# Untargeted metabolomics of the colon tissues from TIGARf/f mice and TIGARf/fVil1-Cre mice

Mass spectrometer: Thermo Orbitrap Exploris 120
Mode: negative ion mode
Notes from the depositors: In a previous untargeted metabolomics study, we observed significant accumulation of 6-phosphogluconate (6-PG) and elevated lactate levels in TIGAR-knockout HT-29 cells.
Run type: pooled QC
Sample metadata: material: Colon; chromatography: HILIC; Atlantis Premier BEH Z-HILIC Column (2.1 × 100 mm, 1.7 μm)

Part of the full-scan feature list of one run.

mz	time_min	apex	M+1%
606.9413	2.75	3.1e4	-
154.9474	2.76	1.4e5	-
416.9719	2.76	2.5e4	-
134.8947	2.76	1.2e5	-
480.9846	2.76	3.1e4	-
386.9423	2.76	2.6e4	-
83.0251	2.77	5.2e5	-
119.0170	2.77	9.8e4	-
201.9501	2.77	3.3e4	-
442.9918	2.77	2.7e4	-
133.0143	2.77	2.5e4	-
120.0316	2.77	1.8e5	-
111.0200	2.77	1.7e5	-
147.0299	2.79	2.3e4	-
103.0401	2.79	7.8e4	-
74.0248	2.80	3.3e5	-
120.0316	2.80	1.8e5	-
478.9740	2.80	2.5e4	-
134.0473	2.80	4.7e5	-
179.0561	2.80	4.0e5	-
116.9286	2.80	3.0e5	-
126.9051	2.80	3.0e5	-
184.0102	2.80	1.2e5	-
164.0214	2.80	3.2e4	-
101.9809	2.80	3.1e4	-
383.9829	2.80	2.4e4	-
146.9830	2.81	2.6e4	-
174.0020	2.81	1.0e5	-
125.0357	2.81	2.4e4	-
141.0133	2.81	2.4e4	-
452.9835	2.82	3.1e4	-
234.9810	2.82	2.7e4	-
119.9470	2.82	3.0e5	-
126.9050	2.82	2.8e5	-
135.0313	2.82	8.7e4	-
116.0717	2.83	1.6e5	-
171.0275	2.83	1.1e5	-
335.0212	2.83	2.5e4	-
498.9753	2.83	2.5e4	-
171.0149	2.83	7.1e4	-
